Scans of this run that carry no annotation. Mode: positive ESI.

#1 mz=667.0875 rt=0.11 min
peak	m/z	Rel. Int.
1	476.0031	3
2	540.0046	11
3	607.3187	2
4	622.0292	100
5	623.0357	10
6	624.0314	6

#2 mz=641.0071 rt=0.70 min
peak	m/z	Rel. Int.
1	150.9446	55
2	365.9213	41
3	380.9196	40
4	429.3116	43
5	483.9132	62
6	508.7628	41
7	538.0010	62
8	541.7109	49
9	550.7973	45
10	560.8026	43
11	584.7925	41
12	591.7549	100
13	602.0127	62

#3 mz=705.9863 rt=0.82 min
peak	m/z	Rel. Int.
1	175.0432	8
2	353.9907	10
3	391.1624	7
4	435.9860	10
5	473.7471	7
6	556.7711	6
7	582.0200	10
8	601.9382	7
9	602.0235	96
10	603.0284	13
11	622.0374	10
12	644.0156	55
13	644.0911	6
14	649.7206	6
15	657.9790	8
16	670.0012	8
17	683.9592	6
18	685.9961	12
19	688.0048	6
20	689.9913	9
21	703.9919	13
22	705.9766	100

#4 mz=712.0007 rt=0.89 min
peak	m/z	Rel. Int.
1	108.9485	8
2	122.9257	16
3	124.9229	8
4	158.9655	17
5	174.9395	8
6	190.9052	11
7	219.0909	8
8	226.9544	24
9	232.9032	9
10	242.9269	63
11	258.8976	42
12	274.8728	17
13	288.9178	8
14	304.8914	44
15	320.8846	12
16	326.8871	10
17	362.9236	22
18	378.8954	18
19	440.8796	12
20	446.8898	19
21	644.0136	100
22	645.0200	15

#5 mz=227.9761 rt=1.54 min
peak	m/z	Rel. Int.
1	111.0792	7
2	130.9438	8
3	144.0464	7
4	146.9013	6
5	148.9359	15
6	149.9325	6
7	151.0381	7
8	166.9463	32
9	170.9657	6
10	173.0930	6
11	180.9211	8
12	182.9592	13
13	184.9573	22
14	189.1198	7
15	194.9408	36
16	197.9560	6
17	201.9256	8
18	202.9661	100
19	203.9662	11
20	204.9416	7
21	204.9743	10
22	212.9498	50

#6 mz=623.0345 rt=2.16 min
peak	m/z	Rel. Int.
1	287.9444	5
2	289.9412	7
3	290.9260	5
4	309.9493	4
5	331.9528	10
6	333.9486	4
7	351.9592	8
8	353.9536	4
9	373.9689	4
10	393.9712	22
11	395.9673	5
12	413.9762	14
13	415.9733	11
14	455.9859	19
15	457.9796	5
16	475.9926	22
17	477.9896	35
18	478.9899	4
19	540.0059	92
20	541.0090	11
21	558.0173	32
22	623.0322	100

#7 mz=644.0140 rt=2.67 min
peak	m/z	Rel. Int.
1	270.9398	8
2	455.9828	5
3	470.7800	6
4	582.0798	8
5	602.0192	9
6	644.0109	100

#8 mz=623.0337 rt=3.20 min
peak	m/z	Rel. Int.
1	269.9390	5
2	289.9457	6
3	290.9248	4
4	329.9606	4
5	331.9546	10
6	351.9582	8
7	353.9552	5
8	373.9644	5
9	393.9727	18
10	395.9706	4
11	413.9775	12
12	415.9751	14
13	455.9931	18
14	457.9845	6
15	475.9966	18
16	477.9929	41
17	478.9906	5
18	540.0110	93
19	541.0135	10
20	558.0216	32
21	559.0256	5
22	623.0344	100

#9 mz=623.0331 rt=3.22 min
peak	m/z	Rel. Int.
1	269.9383	4
2	289.9415	7
3	331.9529	10
4	351.9582	10
5	353.9554	4
6	393.9696	19
7	413.9782	12
8	415.9749	11
9	455.9874	18
10	457.9810	5
11	475.9938	19
12	477.9903	36
13	540.0053	88
14	541.0108	9
15	558.0166	33
16	559.0251	4
17	623.0316	100

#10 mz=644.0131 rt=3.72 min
peak	m/z	Rel. Int.
1	288.0018	4
2	443.7631	4
3	449.8526	4
4	462.7949	4
5	517.7841	5
6	518.0244	4
7	582.0015	4
8	602.0250	12
9	603.0178	6
10	639.9698	5
11	644.0104	100

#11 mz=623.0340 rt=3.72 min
peak	m/z	Rel. Int.
1	289.9435	6
2	329.9590	4
3	331.9541	11
4	351.9600	7
5	353.9558	4
6	373.9644	4
7	393.9693	18
8	413.9757	13
9	415.9722	12
10	455.9870	17
11	457.9835	7
12	475.9929	21
13	477.9880	33
14	478.9870	5
15	540.0059	95
16	541.0090	10
17	558.0157	31
18	623.0322	100

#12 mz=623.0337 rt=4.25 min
peak	m/z	Rel. Int.
1	289.9433	6
2	290.9292	4
3	291.9396	4
4	329.9565	4
5	331.9539	9
6	333.9496	4
7	351.9609	9
8	353.9545	4
9	373.9666	4
10	393.9717	20
11	413.9760	15
12	415.9724	12
13	455.9875	18
14	457.9834	7
15	475.9925	21
16	477.9896	37
17	540.0060	94
18	541.0102	12
19	558.0160	32
20	559.0178	4
21	623.0320	100

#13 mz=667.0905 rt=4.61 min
peak	m/z	Rel. Int.
1	477.9792	2
2	540.0046	10
3	621.9426	2
4	622.0287	100
5	623.0355	17

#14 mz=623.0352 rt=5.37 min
peak	m/z	Rel. Int.
1	287.9464	4
2	289.9414	7
3	290.9284	3
4	331.9541	9
5	351.9583	6
6	353.9551	5
7	393.9688	15
8	395.9637	4
9	413.9772	11
10	415.9734	10
11	455.9867	15
12	457.9823	5
13	475.9926	18
14	477.9881	29
15	478.9848	4
16	540.0067	77
17	541.0108	9
18	558.0156	28
19	559.0181	4
20	623.0322	100

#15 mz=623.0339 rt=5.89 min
peak	m/z	Rel. Int.
1	269.9360	4
2	287.9460	4
3	289.9433	6
4	331.9531	11
5	351.9614	6
6	353.9543	4
7	373.9660	4
8	393.9702	20
9	413.9774	12
10	415.9721	10
11	455.9874	15
12	457.9818	6
13	475.9940	17
14	477.9889	33
15	540.0055	87
16	541.0063	12
17	558.0174	26
18	623.0326	100

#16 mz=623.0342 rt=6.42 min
peak	m/z	Rel. Int.
1	125.9926	4
2	289.9432	6
3	290.9277	4
4	331.9538	11
5	351.9588	7
6	353.9572	4
7	393.9706	18
8	413.9769	10
9	415.9709	13
10	455.9870	16
11	457.9872	5
12	475.9953	19
13	477.9897	33
14	478.9927	4
15	540.0060	85
16	541.0104	10
17	558.0181	27
18	559.0176	3
19	623.0318	100

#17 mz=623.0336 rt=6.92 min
peak	m/z	Rel. Int.
1	269.9381	4
2	287.9464	4
3	290.9263	4
4	309.9478	4
5	329.9590	4
6	331.9555	8
7	333.9498	4
8	349.9655	4
9	351.9589	8
10	373.9635	5
11	393.9708	18
12	413.9772	12
13	415.9719	13
14	455.9876	17
15	457.9844	8
16	475.9931	19
17	477.9892	34
18	540.0063	84
19	541.0075	8
20	558.0170	26
21	623.0312	100

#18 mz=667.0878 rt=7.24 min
peak	m/z	Rel. Int.
1	168.0045	3
2	394.9745	2
3	412.7874	2
4	438.7572	3
5	467.0902	2
6	478.0046	3
7	540.0101	10
8	541.0163	4
9	621.9562	4
10	622.0279	100
11	623.0352	19

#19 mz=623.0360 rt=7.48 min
peak	m/z	Rel. Int.
1	125.9917	5
2	269.9384	4
3	287.9486	4
4	289.9455	7
5	290.9268	4
6	329.9612	4
7	331.9546	13
8	333.9518	5
9	351.9602	8
10	373.9633	4
11	393.9721	19
12	395.9682	5
13	413.9771	13
14	415.9735	13
15	455.9872	18
16	457.9861	6
17	475.9953	19
18	477.9893	39
19	540.0062	94
20	541.0081	11
21	558.0179	32
22	623.0318	100

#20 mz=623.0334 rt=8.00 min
peak	m/z	Rel. Int.
1	125.9924	4
2	269.9376	4
3	287.9501	4
4	289.9436	7
5	291.9376	5
6	329.9561	5
7	331.9532	12
8	351.9624	7
9	353.9571	5
10	373.9633	4
11	393.9716	20
12	395.9661	5
13	413.9778	14
14	415.9721	12
15	455.9870	15
16	457.9806	6
17	475.9939	23
18	477.9888	36
19	540.0060	85
20	541.0106	10
21	558.0179	29
22	623.0323	100

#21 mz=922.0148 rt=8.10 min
peak	m/z	Rel. Int.
1	167.0383	6
2	265.1909	5
3	342.1375	4
4	360.0887	5
5	384.8517	5
6	437.2739	6
7	516.0584	6
8	542.0715	5
9	644.0060	8
10	666.9876	4
11	673.3194	6
12	676.4783	7
13	681.3467	8
14	731.6972	5
15	741.5879	5
16	741.9390	5
17	749.8484	5
18	761.4010	6
19	767.4422	5
20	881.1565	5
21	920.4583	5
22	922.0037	100

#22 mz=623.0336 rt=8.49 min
peak	m/z	Rel. Int.
1	269.9375	6
2	287.9450	5
3	289.9442	8
4	311.9495	5
5	331.9544	15
6	351.9586	8
7	353.9577	5
8	373.9641	6
9	393.9722	21
10	395.9717	4
11	413.9785	16
12	415.9725	14
13	455.9901	18
14	457.9860	7
15	475.9946	22
16	477.9897	34
17	478.9867	5
18	540.0060	100
19	541.0074	14
20	558.0168	28
21	559.0231	4
22	623.0322	96

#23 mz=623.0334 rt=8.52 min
peak	m/z	Rel. Int.
1	247.9320	5
2	274.9325	5
3	289.9428	8
4	290.9269	5
5	331.9529	14
6	351.9594	7
7	353.9501	5
8	373.9646	6
9	393.9706	24
10	395.9645	5
11	413.9761	16
12	415.9719	15
13	455.9872	20
14	457.9829	5
15	475.9940	19
16	477.9891	42
17	478.9891	5
18	540.0064	86
19	541.0083	10
20	558.0172	29
21	559.0196	4
22	623.0324	100

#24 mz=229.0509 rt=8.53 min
peak	m/z	Rel. Int.
1	98.0006	5
2	114.0547	6
3	125.0722	46
4	130.9261	5
5	137.0709	4
6	153.1012	12
7	153.1413	7
8	154.0614	5
9	154.1077	5
10	159.0356	5
11	170.0682	5
12	170.9643	7
13	181.0978	100
14	181.1409	5
15	182.0995	48
16	186.1032	4
17	194.9716	5
18	195.1060	4
19	198.9156	5
20	200.0736	4
21	203.9371	12
22	227.1137	6

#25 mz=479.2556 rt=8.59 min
peak	m/z	Rel. Int.
1	115.0986	8
2	120.0800	9
3	148.0613	9
4	181.0976	11
5	199.1154	9
6	209.0916	23
7	210.1077	9
8	217.1169	24
9	219.1097	8
10	226.1169	30
11	233.1239	8
12	237.9022	9
13	261.1219	100
14	262.1286	20
15	296.1613	14
16	314.1708	31
17	315.1795	10
18	323.1691	8
19	406.2071	10
20	434.2098	14
21	435.2066	8
22	436.2611	10

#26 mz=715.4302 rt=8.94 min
peak	m/z	Rel. Int.
1	110.0593	7
2	115.0741	5
3	119.0868	6
4	146.0518	6
5	170.1016	6
6	175.1218	6
7	223.8809	5
8	267.1113	8
9	271.0787	6
10	278.1528	15
11	281.1497	8
12	301.0750	16
13	323.0406	5
14	331.2013	24
15	341.1777	7
16	351.8813	6
17	376.9860	6
18	392.0662	6
19	400.1181	6
20	603.0403	7
21	697.4087	14
22	715.4268	100

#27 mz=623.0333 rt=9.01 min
peak	m/z	Rel. Int.
1	125.9912	3
2	269.9360	5
3	289.9432	6
4	290.9255	5
5	291.9386	5
6	331.9536	11
7	351.9625	7
8	353.9566	4
9	393.9703	22
10	395.9625	3
11	413.9758	11
12	415.9718	12
13	455.9870	20
14	457.9831	5
15	475.9941	22
16	477.9905	34
17	478.9899	4
18	540.0057	90
19	541.0079	10
20	558.0175	33
21	559.0198	3
22	623.0312	100

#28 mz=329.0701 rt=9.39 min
peak	m/z	Rel. Int.
1	134.0038	6
2	139.8929	6
3	169.0213	6
4	183.9088	6
5	187.0238	12
6	193.0184	8
7	197.0143	9
8	199.0272	14
9	205.0390	16
10	206.1077	6
11	211.0251	17
12	212.0278	6
13	213.0625	13
14	215.0234	10
15	219.0717	6
16	229.0388	100
17	237.1776	6
18	247.0406	8
19	265.0097	6
20	277.8748	6
21	311.0555	12
22	329.0668	14

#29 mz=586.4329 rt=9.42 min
peak	m/z	Rel. Int.
1	142.0058	4
2	157.0350	5
3	169.1591	4
4	181.0207	4
5	181.0815	3
6	196.0630	3
7	212.1958	4
8	235.1209	27
9	236.1306	6
10	237.1353	8
11	254.8941	4
12	255.1060	3
13	333.2413	3
14	438.5090	3
15	455.9846	4
16	475.9928	4
17	478.0683	3
18	494.0385	4
19	558.0089	4
20	569.4147	8
21	578.9094	5
22	586.4332	100

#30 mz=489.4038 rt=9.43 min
peak	m/z	Rel. Int.
1	123.0473	6
2	158.9647	7
3	198.9102	7
4	212.9410	6
5	221.1455	5
6	231.0718	7
7	245.1134	5
8	258.9996	7
9	263.1405	5
10	320.1525	6
11	321.9391	5
12	340.2222	5
13	351.0935	10
14	353.9868	6
15	387.0168	6
16	388.4011	5
17	426.3433	11
18	444.3488	100
19	445.3453	18
20	468.3787	7
21	470.2566	6
22	489.4096	52

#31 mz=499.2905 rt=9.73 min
peak	m/z	Rel. Int.
1	121.0628	5
2	188.1575	5
3	193.1448	6
4	214.0858	5
5	216.9460	5
6	254.8902	5
7	266.1781	7
8	288.1506	13
9	293.1068	6
10	295.9913	5
11	296.1238	5
12	315.0735	5
13	318.1555	6
14	379.0843	7
15	383.1596	6
16	383.2222	6
17	392.3189	5
18	424.8779	5
19	425.1380	6
20	459.1323	5
21	467.8379	5
22	499.2910	100

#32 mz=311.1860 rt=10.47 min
peak	m/z	Rel. Int.
1	135.1200	7
2	137.1306	8
3	145.1047	8
4	151.0287	6
5	154.9610	7
6	160.0740	7
7	163.1077	9
8	167.1022	10
9	178.1282	7
10	181.1202	6
11	181.1697	8
12	182.0568	6
13	189.1636	8
14	193.0014	6
15	205.1514	7
16	209.1178	29
17	210.1207	12
18	219.1308	7
19	225.1874	6
20	231.0184	6
21	294.0345	8
22	309.3274	100

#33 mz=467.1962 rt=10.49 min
peak	m/z	Rel. Int.
1	105.0330	9
2	156.0409	5
3	167.0587	6
4	169.0888	5
5	224.1051	19
6	225.0034	5
7	238.1548	6
8	253.1758	6
9	257.1071	5
10	264.1404	5
11	274.0909	10
12	323.0443	5
13	385.1851	11
14	386.1878	6
15	407.1058	6
16	407.1707	36
17	408.2033	5
18	410.1796	5
19	416.0740	6
20	447.0254	5
21	465.2430	8
22	467.1928	100

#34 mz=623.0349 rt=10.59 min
peak	m/z	Rel. Int.
1	245.9358	5
2	269.9359	4
3	287.9484	4
4	289.9449	6
5	290.9236	4
6	331.9543	12
7	333.9502	4
8	351.9599	8
9	352.9439	4
10	353.9525	4
11	371.9677	4
12	393.9709	19
13	413.9765	9
14	415.9733	14
15	455.9878	18
16	457.9848	5
17	475.9939	15
18	477.9876	38
19	540.0054	79
20	541.0073	10
21	558.0146	26
22	623.0323	100

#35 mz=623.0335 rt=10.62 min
peak	m/z	Rel. Int.
1	287.9463	7
2	289.9438	10
3	290.0076	5
4	290.9283	5
5	331.9525	10
6	351.9612	8
7	353.9586	5
8	373.9618	6
9	393.9687	22
10	395.9667	5
11	413.9791	12
12	415.9738	11
13	455.9879	19
14	457.9825	7
15	475.9919	25
16	477.9891	38
17	478.9943	8
18	540.0057	87
19	541.0068	11
20	558.0154	27
21	559.0169	6
22	623.0309	100

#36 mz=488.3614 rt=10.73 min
peak	m/z	Rel. Int.
1	96.0882	2
2	121.0996	3
3	136.0637	14
4	137.0455	100
5	138.0467	4
6	163.1448	3
7	180.1782	2
8	181.1573	4
9	202.0549	2
10	317.2835	3
11	335.3006	3
12	444.3405	4
13	454.2573	2
14	456.2057	2
15	471.3337	31
16	472.3380	14
17	473.3510	5
18	488.3626	5

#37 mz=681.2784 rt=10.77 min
peak	m/z	Rel. Int.
1	119.0472	5
2	142.0512	5
3	151.1052	5
4	209.0801	9
5	245.0325	5
6	289.1642	5
7	333.1893	5
8	337.1692	5
9	347.0652	5
10	367.1385	5
11	417.1956	5
12	437.1936	5
13	452.2022	5
14	452.2312	6
15	537.4838	5
16	539.1973	5
17	545.2736	5
18	591.2748	11
19	622.0267	6
20	635.2640	7
21	678.4445	6
22	681.2704	100

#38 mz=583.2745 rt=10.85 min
peak	m/z	Rel. Int.
1	147.0078	5
2	163.0781	6
3	181.0908	5
4	209.1165	6
5	210.9559	6
6	223.1020	8
7	224.9116	6
8	228.1007	8
9	254.9750	6
10	283.2717	6
11	303.1538	6
12	310.3071	5
13	319.2211	6
14	348.1885	7
15	361.9054	7
16	364.2668	7
17	368.0219	6
18	410.2274	6
19	469.2650	6
20	516.2812	5
21	567.3882	6
22	583.2670	100

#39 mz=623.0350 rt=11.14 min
peak	m/z	Rel. Int.
1	245.9346	5
2	269.9387	5
3	291.9402	5
4	311.9465	5
5	329.9553	5
6	331.9539	11
7	351.9590	10
8	353.9565	5
9	373.9626	5
10	391.9786	5
11	393.9712	15
12	394.9771	5
13	413.9752	9
14	415.9729	12
15	455.9892	22
16	475.9924	19
17	477.9903	41
18	478.9928	6
19	540.0063	95
20	541.0098	13
21	558.0148	30
22	623.0328	100

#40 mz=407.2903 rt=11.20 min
peak	m/z	Rel. Int.
1	107.0854	7
2	109.1003	7
3	123.0824	10
4	137.0081	9
5	153.0027	11
6	167.0568	17
7	171.0134	68
8	207.0336	14
9	208.0405	8
10	223.0614	58
11	223.0954	7
12	224.0649	20
13	225.0442	100
14	226.0426	12
15	227.0162	9
16	227.0418	10
17	281.2253	8
18	299.0636	40
19	300.0624	28
20	362.1628	7
21	373.2789	10
22	405.3029	9

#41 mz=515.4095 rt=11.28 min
peak	m/z	Rel. Int.
1	123.1123	2
2	144.8377	2
3	153.1259	3
4	164.0940	100
5	165.0956	6
6	191.1878	3
7	217.1959	2
8	227.1269	2
9	233.1653	2
10	283.2607	4
11	309.2112	2
12	335.3052	2
13	345.2423	2
14	512.5074	3
15	513.4999	4
16	515.4034	32

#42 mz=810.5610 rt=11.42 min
peak	m/z	Rel. Int.
1	119.0872	8
2	133.0854	35
3	135.0860	10
4	165.0927	25
5	177.1103	65
6	191.1091	8
7	193.1112	10
8	209.1181	11
9	221.1406	14
10	237.1414	9
11	247.2069	55
12	248.2081	13
13	279.1535	8
14	291.2315	100
15	292.2335	21
16	327.2012	9
17	335.2643	10
18	336.2602	8
19	793.5290	20
20	794.5350	19
21	795.5298	8
22	810.5593	50

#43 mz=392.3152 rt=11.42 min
peak	m/z	Rel. Int.
1	149.1346	7
2	165.0881	4
3	167.0544	3
4	170.0387	3
5	224.1840	3
6	236.1592	14
7	237.1709	5
8	248.1430	4
9	248.9489	5
10	250.1747	20
11	253.1660	4
12	263.1543	5
13	263.2648	5
14	264.1954	9
15	266.0814	4
16	313.1833	4
17	321.0837	4
18	349.2367	5
19	353.2292	4
20	357.2831	3
21	390.2082	3
22	392.3120	100

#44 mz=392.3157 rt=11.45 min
peak	m/z	Rel. Int.
1	97.1037	5
2	146.9996	5
3	165.0452	4
4	167.0344	4
5	210.1637	4
6	214.2572	5
7	217.0611	4
8	217.1609	4
9	222.0912	4
10	236.1612	19
11	250.1763	17
12	261.1932	4
13	263.1611	4
14	280.1887	4
15	291.2291	5
16	330.1729	4
17	333.2113	5
18	335.2198	5
19	335.2774	5
20	344.1552	4
21	390.2986	9
22	392.3142	100

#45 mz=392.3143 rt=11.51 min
peak	m/z	Rel. Int.
1	112.0762	3
2	128.0316	4
3	143.0701	3
4	149.0220	8
5	150.0236	3
6	155.0423	3
7	191.0991	2
8	222.1239	4
9	236.1589	3
10	250.1815	5
11	251.1803	3
12	255.2401	3
13	264.2039	5
14	301.1474	3
15	333.2370	2
16	348.3379	3
17	375.3194	2
18	376.2680	2
19	379.4059	2
20	390.2483	2
21	390.2984	17
22	392.3123	100

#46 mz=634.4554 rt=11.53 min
peak	m/z	Rel. Int.
1	115.0766	7
2	121.0614	9
3	133.0842	19
4	147.0799	8
5	149.0982	14
6	157.0829	6
7	165.0929	15
8	177.1152	15
9	209.1190	6
10	211.1266	8
11	247.2047	26
12	248.2106	10
13	273.2217	13
14	291.2338	39
15	292.2398	15
16	317.2029	6
17	317.2504	7
18	319.2206	8
19	321.2361	7
20	333.2072	6
21	335.2546	7
22	634.4630	100

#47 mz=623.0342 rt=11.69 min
peak	m/z	Rel. Int.
1	168.0046	4
2	287.9472	6
3	290.9254	8
4	311.9492	4
5	333.9523	4
6	349.9689	4
7	351.9580	9
8	373.9644	7
9	393.9700	16
10	413.9717	15
11	415.9776	12
12	416.9529	4
13	455.9871	17
14	457.9802	5
15	475.9932	17
16	477.9881	31
17	478.9974	4
18	540.0084	77
19	541.0125	9
20	558.0184	28
21	559.0269	6
22	623.0318	100

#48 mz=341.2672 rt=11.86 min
peak	m/z	Rel. Int.
1	95.0835	5
2	109.1012	6
3	121.1036	5
4	147.1181	6
5	151.1428	5
6	169.1523	5
7	184.0345	7
8	192.1469	6
9	195.1080	11
10	203.0994	6
11	208.0338	6
12	211.0668	6
13	217.2012	5
14	240.2334	7
15	277.0824	11
16	298.1675	9
17	299.2174	5
18	301.1963	5
19	319.1998	6
20	325.2218	5
21	339.2595	7
22	341.2646	100

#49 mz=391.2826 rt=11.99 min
peak	m/z	Rel. Int.
1	97.0650	6
2	97.0995	7
3	109.0680	11
4	109.1006	7
5	117.0694	7
6	133.1014	12
7	149.0181	9
8	179.1488	5
9	196.1285	6
10	206.0913	8
11	223.0601	10
12	225.0436	13
13	228.0374	8
14	265.1434	9
15	316.1628	6
16	331.1847	10
17	331.2238	7
18	335.1978	6
19	377.3015	10
20	389.2441	22
21	389.2974	8
22	391.2801	100

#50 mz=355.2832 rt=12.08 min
peak	m/z	Rel. Int.
1	102.1210	6
2	107.0263	6
3	112.0769	5
4	113.0779	5
5	121.0636	7
6	123.0805	7
7	179.1120	6
8	189.1327	5
9	204.1577	5
10	211.1108	13
11	221.2273	6
12	225.1466	5
13	237.0972	6
14	246.2257	6
15	277.0406	5
16	279.1086	6
17	294.1495	5
18	310.2072	6
19	339.2299	7
20	353.2068	12
21	353.3236	5
22	355.2832	100

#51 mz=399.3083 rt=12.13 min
peak	m/z	Rel. Int.
1	106.0707	6
2	120.9871	5
3	140.1113	5
4	150.0909	4
5	156.1355	3
6	169.0901	5
7	177.1141	5
8	179.1752	4
9	181.0849	5
10	185.1540	4
11	196.1313	4
12	201.1740	5
13	209.0770	8
14	211.0883	6
15	237.1066	4
16	243.0706	9
17	286.3064	4
18	290.9358	4
19	291.1700	12
20	337.2337	5
21	353.2287	4
22	399.3082	100

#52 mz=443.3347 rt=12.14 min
peak	m/z	Rel. Int.
1	109.0900	7
2	121.0697	5
3	130.9992	4
4	132.0629	5
5	137.1359	4
6	138.0687	4
7	169.1158	5
8	171.1438	4
9	179.0708	5
10	181.1283	4
11	195.0989	4
12	215.1455	7
13	217.1550	5
14	238.1110	4
15	325.3397	4
16	327.2174	4
17	360.0216	4
18	376.3166	8
19	377.2547	6
20	377.3158	10
21	441.3148	4
22	443.3342	100

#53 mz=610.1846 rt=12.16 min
peak	m/z	Rel. Int.
1	123.0405	13
2	149.0492	9
3	167.0543	23
4	221.0896	8
5	239.0929	62
6	240.0994	9
7	267.0014	15
8	285.0095	53
9	286.0211	7
10	299.0634	33
11	300.0584	9
12	303.0266	12
13	326.9610	6
14	344.9751	15
15	355.0689	100
16	356.0736	30
17	357.0704	15
18	373.0848	10
19	400.9869	12
20	415.0474	11
21	418.9947	14
22	607.3961	8

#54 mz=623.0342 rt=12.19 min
peak	m/z	Rel. Int.
1	269.9412	5
2	289.9398	4
3	311.9492	4
4	322.2725	27
5	323.2764	9
6	331.9538	15
7	376.3196	5
8	393.9692	20
9	395.9647	6
10	413.9792	5
11	415.9717	17
12	455.9850	13
13	457.0027	5
14	457.9867	10
15	475.9966	11
16	477.9886	22
17	494.0085	5
18	540.0067	70
19	541.0081	6
20	558.0206	21
21	602.0267	4
22	623.0312	100

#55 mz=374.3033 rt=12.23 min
peak	m/z	Rel. Int.
1	107.0876	3
2	109.0683	2
3	121.0666	2
4	162.0685	2
5	167.1406	2
6	169.0892	2
7	173.0848	2
8	175.1176	2
9	197.0710	2
10	199.0877	2
11	209.0762	2
12	217.1730	2
13	247.0127	4
14	253.1935	2
15	260.1595	2
16	271.2033	2
17	278.0402	2
18	315.1837	2
19	316.1484	2
20	333.1617	2
21	372.0854	2
22	374.3026	100

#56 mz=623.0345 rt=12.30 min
peak	m/z	Rel. Int.
1	208.9633	5
2	269.9413	6
3	289.9409	8
4	290.9293	9
5	331.9529	10
6	351.9587	6
7	352.9448	5
8	353.9541	7
9	393.9706	19
10	395.9621	6
11	413.9768	15
12	415.9735	18
13	455.9879	19
14	457.9771	5
15	475.9908	18
16	477.9881	31
17	540.0057	83
18	541.0043	13
19	558.0167	24
20	559.0266	6
21	621.4203	5
22	623.0334	100

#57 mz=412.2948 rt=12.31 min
peak	m/z	Rel. Int.
1	111.0820	3
2	225.0775	2
3	368.2640	3
4	374.2980	2
5	376.3186	100
6	377.3189	23
7	410.2530	2
8	412.2971	3

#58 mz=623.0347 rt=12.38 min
peak	m/z	Rel. Int.
1	99.0463	6
2	125.9927	6
3	269.9409	6
4	289.9406	10
5	290.9268	6
6	329.9665	8
7	331.9575	15
8	333.9551	6
9	393.9733	28
10	394.9883	6
11	413.9755	20
12	415.9703	24
13	433.9783	6
14	455.9921	15
15	457.9824	6
16	475.9911	23
17	477.9911	34
18	540.0060	95
19	541.0131	13
20	558.0170	37
21	560.5187	10
22	623.0367	100

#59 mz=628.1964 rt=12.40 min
peak	m/z	Rel. Int.
1	149.0421	7
2	223.0638	31
3	224.0669	10
4	225.0443	29
5	267.0027	8
6	268.9778	8
7	281.0548	11
8	285.0091	40
9	286.0081	9
10	299.0615	67
11	300.0629	8
12	301.0610	8
13	303.0201	14
14	355.0689	100
15	356.0717	26
16	357.0656	24
17	359.0301	31
18	360.0304	10
19	371.1028	17
20	373.0873	10
21	374.0764	8
22	429.0885	10

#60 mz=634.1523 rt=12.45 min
peak	m/z	Rel. Int.
1	167.0565	10
2	224.0687	10
3	225.0548	28
4	226.0545	17
5	227.0414	20
6	268.9945	12
7	286.0096	12
8	287.0078	17
9	288.9989	10
10	299.0640	20
11	300.0610	14
12	301.0601	35
13	302.0592	15
14	355.0665	16
15	356.0729	23
16	357.0684	46
17	358.0695	36
18	359.0666	27
19	361.0339	14
20	362.0225	18
21	374.0961	11
22	634.1486	100

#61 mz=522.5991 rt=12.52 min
peak	m/z	Rel. Int.
1	108.0821	3
2	131.0327	3
3	158.0473	4
4	179.0697	3
5	193.0532	3
6	193.0850	6
7	207.1387	3
8	237.1113	5
9	282.2751	3
10	285.1511	3
11	341.1703	3
12	344.2627	3
13	367.2096	3
14	391.3529	2
15	406.3513	3
16	413.3713	2
17	419.0013	3
18	433.2017	3
19	439.1257	2
20	495.3549	2
21	520.4086	3
22	522.5948	100

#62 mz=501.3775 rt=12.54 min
peak	m/z	Rel. Int.
1	99.0478	6
2	99.0686	6
3	111.0447	7
4	113.0592	6
5	123.0429	6
6	146.0684	7
7	195.1357	6
8	197.9612	5
9	211.0290	8
10	212.0353	9
11	221.1209	6
12	227.0197	13
13	233.1856	6
14	278.1858	5
15	279.2023	6
16	442.2617	6
17	461.2739	6
18	485.3133	5
19	486.3058	6
20	499.2343	8
21	499.3574	10
22	501.3793	100

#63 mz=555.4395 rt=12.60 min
peak	m/z	Rel. Int.
1	97.1059	6
2	109.1059	6
3	136.0620	100
4	136.1092	6
5	137.0645	8
6	148.0634	22
7	149.0485	7
8	180.0794	5
9	204.1265	22
10	209.0779	5
11	223.0785	10
12	286.0125	8
13	325.1621	6
14	335.2979	9
15	336.2964	5
16	352.3172	7
17	487.3732	34
18	488.3740	37
19	489.3702	7
20	552.6336	15
21	553.3136	8
22	555.4382	17

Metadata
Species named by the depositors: Colostethus panamansis
Mass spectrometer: maXis
Extract: ethyl acetate
Medium: R2A broth
Setting: ventral skin
Data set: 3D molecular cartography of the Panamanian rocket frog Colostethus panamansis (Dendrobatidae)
